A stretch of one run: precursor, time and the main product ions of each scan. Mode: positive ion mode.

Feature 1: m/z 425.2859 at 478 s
mass|Rel. Int.
425.2870|100
165.0900|5

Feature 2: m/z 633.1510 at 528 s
mass|Rel. Int.
633.1512|100
357.0695|6
355.0732|4
301.0599|4
224.0659|3
223.0652|3
299.0627|3
356.0708|2
358.0730|2
287.0166|2
225.0445|2
285.0076|2
361.0281|2
237.1055|2
300.0633|2
342.0211|2
227.0380|1
281.0484|1
177.0976|1
295.1536|1
268.9969|1
136.0478|1

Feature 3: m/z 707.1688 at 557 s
mass|Rel. Int.
707.1689|100
357.0698|8
355.0723|7
361.0263|4
299.0644|4
301.0567|4
224.0671|3
431.0922|3
223.0629|3
285.0104|3
356.0685|3
360.0251|2
343.0123|2
371.1012|2
359.0314|2
432.0833|2
286.0102|2
358.0747|2
281.0427|2
300.0649|2
373.1044|2
372.1028|2
705.4715|2
447.1188|1
267.1175|1
430.1005|1
149.0450|1
302.0559|1

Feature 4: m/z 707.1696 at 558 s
mass|Rel. Int.
707.1699|100
356.0698|8
357.0708|6
373.0969|6
301.0613|4
372.0973|4
359.0229|4
299.0635|4
285.0118|3
355.0791|3
225.0598|3
300.0651|3
223.0641|3
123.0428|3
362.0213|3
224.0700|3
255.1174|2
358.0706|2
705.3803|2
311.1465|2
329.1557|2
359.0564|2
403.2117|2
432.0840|2
360.0214|2
164.0825|2
267.1252|2

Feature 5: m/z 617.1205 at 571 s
mass|Rel. Int.
617.1177|100
357.0686|16
615.5063|13
299.0615|11
301.0586|10
539.9978|8
295.1564|8
133.0848|8
224.0634|8
225.0477|8
356.0643|6
302.0605|6
223.0643|6
558.0110|6
181.0817|5
615.4252|5
297.0871|5
300.0470|5
177.0862|5
183.0637|5
455.9800|5

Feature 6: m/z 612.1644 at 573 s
mass|Rel. Int.
299.0613|100
223.0648|82
355.0714|73
225.0443|48
281.0502|35
300.0625|30
285.0087|26
356.0718|24
224.0647|24
357.0621|23
123.0395|14
301.0597|13
297.0817|12
226.0478|11
207.0343|10
181.0818|7
195.0961|6
282.0492|6
286.0092|6
293.1379|6
137.0571|6
266.9966|6
205.0845|6
133.0854|5
227.0245|5
237.1115|5
372.0959|5
151.1487|5

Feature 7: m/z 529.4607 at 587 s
mass|Rel. Int.
529.4605|100
123.0425|13
209.0849|10
527.4438|9
197.0765|8
137.0562|8
133.0871|8
181.0840|8
235.1324|6
195.1030|5
109.1031|5
123.0802|5
251.1286|5
329.1612|4
223.0969|4
325.1668|4

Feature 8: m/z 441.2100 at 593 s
mass|Rel. Int.
123.0414|100
239.1478|86
237.1109|75
181.0836|65
137.0569|62
209.0752|60
133.0871|60
439.1994|50
255.1201|50
197.0746|49
195.0995|44
193.0842|43
439.2317|42
165.0909|42
253.1015|37
295.1144|36
121.0627|36
251.0913|36

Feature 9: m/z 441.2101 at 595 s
mass|Rel. Int.
123.0414|100
137.0571|50
193.0836|49
121.0650|45
195.1005|40
237.1084|35
235.1297|22
211.0937|21
263.1252|21
441.2090|20
133.0819|20
167.1421|20
253.1445|19

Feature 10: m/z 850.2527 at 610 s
mass|Rel. Int.
355.0709|100
359.0278|40
299.0628|38
371.1026|32
356.0703|30
285.0104|26
223.0635|25
429.0900|24
357.0698|21
360.0323|12
445.1167|11
281.0487|11
225.0435|11
341.0202|11
372.1085|11
301.0611|9
300.0665|9
197.0792|8
358.0735|8
430.0915|8
267.0004|8
297.0827|7
431.0866|7
167.0555|7
224.0666|7
446.1215|6
137.0590|6
286.0109|6

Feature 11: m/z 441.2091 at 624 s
mass|Rel. Int.
123.0413|100
89.0603|81
251.1265|65
181.0827|60
439.2294|59
197.0769|53
195.1052|46
441.2078|45
237.1100|42
251.0911|40
381.1942|40
295.1568|39
307.1494|37
193.0825|36
114.0657|35
233.1880|35
121.0614|34
277.2164|34
137.0573|34
255.1248|34

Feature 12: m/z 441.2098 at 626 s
mass|Rel. Int.
133.0839|100
237.1102|89
123.0380|82
121.0635|71
181.0809|64
209.0757|62
193.0823|56
253.1041|52
137.0558|47
197.0814|38
165.0893|36
149.0967|36
177.1095|32
195.1002|32
205.0811|32
179.0677|31
239.0867|30
295.1478|30
163.0744|29

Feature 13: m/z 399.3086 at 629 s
mass|Rel. Int.
399.3095|100
121.0645|18
123.0432|15
267.1195|12
89.0604|12
209.0791|11
271.1525|10
227.1294|10
165.0909|8
197.0797|7
211.0918|6
163.0746|5
255.1190|5
180.1083|5

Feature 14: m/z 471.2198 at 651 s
mass|Rel. Int.
89.0605|100
123.0437|81
137.0591|77
133.0850|68
237.1174|62
165.0511|49
193.0864|49
209.0829|48
471.2188|48
235.1319|48
253.1408|48
469.2430|45
191.0710|42
311.1485|42
210.0768|41
97.0619|41

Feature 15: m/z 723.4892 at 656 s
mass|Rel. Int.
685.4377|100
686.4416|32
607.3928|23
551.3301|23
495.2679|22
663.4554|15
552.3349|10
608.3969|9
496.2711|6
664.4604|6
439.2059|4
687.4432|4

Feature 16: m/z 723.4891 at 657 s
mass|Rel. Int.
685.4379|100
686.4419|29
495.2665|18
607.3936|17
551.3282|15
663.4590|10
552.3306|7
608.3991|6
496.2693|6
664.4601|4
439.2044|4
687.4418|3

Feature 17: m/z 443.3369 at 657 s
mass|Rel. Int.
443.3359|100
123.0385|13
121.0640|13
197.0782|6
253.1473|5
89.0585|4
441.2637|4
311.1445|4
221.1161|4
315.1864|4
179.1064|4
311.1784|4
209.0744|3
255.1174|3

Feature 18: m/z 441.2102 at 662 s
mass|Rel. Int.
123.0421|100
181.0805|80
237.1128|80
439.2317|67
267.1203|42
195.1011|42
121.0644|41
223.0970|39
295.1525|35
255.1217|34
235.1317|32
315.1787|32
312.1902|31
197.0748|30
209.0784|29
137.0581|27

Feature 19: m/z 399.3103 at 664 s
mass|Rel. Int.
399.3073|100
123.0420|13
193.0837|9
237.1115|8
209.0795|8
181.0842|7
121.0648|7
211.0891|7
277.2180|6
195.0978|6
137.0637|6
138.0642|5
183.0639|5
251.0907|5
217.0519|4

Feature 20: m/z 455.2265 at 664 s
mass|Rel. Int.
123.0415|100
193.0821|49
137.0572|48
255.1201|43
223.0922|41
209.0853|39
137.0946|33
163.0710|32
121.0627|31
197.0737|31
237.1072|31
211.0924|31
181.0832|29
311.1527|29
251.1273|28
453.2401|26
455.2238|25
195.1031|25

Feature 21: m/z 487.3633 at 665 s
mass|Rel. Int.
487.3614|100
181.0831|12
283.1148|8
123.0433|8
165.0933|7
197.0784|7
357.1589|6
485.2569|6
237.1091|5
95.0863|5
137.0579|5
193.0829|5

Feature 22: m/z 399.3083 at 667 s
mass|Rel. Int.
399.3086|100
121.0637|17
179.0663|8
183.0611|7
123.0415|7
267.1190|6
209.0800|5
237.1085|5
233.1907|5
165.0934|5
197.0755|5
181.0822|5
271.1530|4
135.0776|4
163.0755|4

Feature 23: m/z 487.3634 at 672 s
mass|Rel. Int.
487.3622|100
195.1012|7
123.0413|6
137.0547|6
181.0828|6
485.3887|6
209.0775|5
485.2655|5
193.0794|5
281.1338|5
485.3429|4
305.1738|4

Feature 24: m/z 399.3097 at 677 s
mass|Rel. Int.
399.3091|100
121.0645|12
123.0424|9
181.0845|9
165.0910|8
267.1222|8
89.0590|7
183.0647|6
207.0999|6
221.1163|6
137.0570|5
105.0442|5

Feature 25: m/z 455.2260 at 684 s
mass|Rel. Int.
123.0434|100
193.0803|60
455.2303|56
209.0817|53
325.1649|49
267.1223|48
121.0654|46
237.1115|44
177.0859|42
453.2434|41
295.1474|39
251.0875|36
179.0656|35
255.1192|35
181.0860|31

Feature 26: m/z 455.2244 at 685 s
mass|Rel. Int.
123.0408|100
209.0770|92
237.1103|47
194.0860|43
137.0588|39
295.1564|38
165.0502|33
211.0897|32
453.3672|31
251.1184|31
296.1542|31
196.1049|29
179.0692|27

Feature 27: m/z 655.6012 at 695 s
mass|Rel. Int.
655.6000|100
255.1166|5
237.1068|4
89.0586|4
181.0822|3
295.1573|3
223.0936|3
209.0793|3
653.3392|3
195.0982|3
329.1614|3
197.0775|3
166.0577|2
653.5952|2
414.2724|2

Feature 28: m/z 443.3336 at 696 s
mass|Rel. Int.
443.3339|100
123.0414|12
237.1111|6
121.0637|5
209.1187|4
441.2088|4
293.1316|3
271.1533|3
197.0769|3
195.1001|3
181.0820|3

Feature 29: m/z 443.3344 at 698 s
mass|Rel. Int.
443.3358|100
123.0427|18
209.0811|6
197.0756|6
233.1900|5
121.0612|5
237.1046|4
165.0913|4
235.1286|4
441.2409|4
269.1310|4
193.0808|4
295.1591|4
309.1697|4

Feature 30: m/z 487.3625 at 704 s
mass|Rel. Int.
487.3628|100
123.0419|13
137.0560|6

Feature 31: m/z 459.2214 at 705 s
mass|Rel. Int.
457.3501|100
255.1196|11
197.0779|10
138.0623|9
123.0432|8
181.0845|7
205.0826|6

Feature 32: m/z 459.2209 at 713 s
mass|Rel. Int.
457.3493|100
123.0403|13
255.1234|6
457.2453|6
197.0748|5
163.0739|5

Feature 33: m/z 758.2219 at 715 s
mass|Rel. Int.
299.0622|100
359.0280|54
355.0692|44
239.0942|40
415.0370|35
281.0510|35
149.0447|34
429.0870|34
503.1082|28
225.0449|27
167.0553|26
300.0634|22
341.0187|18
221.0838|17
360.0274|17
356.0715|16
301.0611|15
430.0851|15
147.0640|15
416.0365|12
504.1107|12
282.0525|10
417.0380|10
361.0234|10
505.1065|9
285.0118|8
697.6447|8
240.0964|7

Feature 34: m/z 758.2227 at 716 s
mass|Rel. Int.
299.0620|100
359.0294|56
355.0694|43
239.0957|34
281.0511|32
415.0371|32
149.0442|30
167.0553|27
429.0884|27
225.0421|27
221.0829|26
503.1070|24
341.0167|23
300.0617|19
147.0647|17
360.0318|14
417.0338|13
301.0598|13
356.0684|13
416.0371|12
240.0948|11
361.0264|11
344.9777|10
285.0099|9
504.1058|9
430.0889|9
282.0510|8
207.0311|8

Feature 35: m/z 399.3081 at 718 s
mass|Rel. Int.
399.3090|100
121.0652|18
209.0761|10
197.0730|9
165.0891|7
237.1123|7
271.1524|7
123.0399|7
149.0938|7
137.0556|7
255.1177|6
181.0813|6
211.0917|6
379.3083|5
267.1156|5

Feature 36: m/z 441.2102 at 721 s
mass|Rel. Int.
123.0416|100
209.0762|66
181.0859|59
137.0549|57
439.2259|53
439.2599|42
255.1213|41
195.0966|41
251.1301|31
441.2094|29
133.0903|27
193.0837|26
177.0861|26
277.2145|24
237.1169|23
309.1201|23

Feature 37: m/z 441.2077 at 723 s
mass|Rel. Int.
123.0400|100
237.1101|52
181.0827|42
163.0693|41
439.1962|39
179.0689|34
193.0816|33
121.0617|32
271.1527|31
253.1046|30
295.1521|30
281.1378|29
439.2362|28
137.0574|27
441.2093|26
165.0823|24
179.1023|23
197.0792|23
239.0918|23
89.0593|22
267.0716|20
149.0596|19
311.1427|18

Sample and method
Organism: Homo sapiens
Mass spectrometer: maXis
Treatment: storage in freezer for 1 month
Material: urine
Dataset: Urine Storage Study 5.16.22
Keywords: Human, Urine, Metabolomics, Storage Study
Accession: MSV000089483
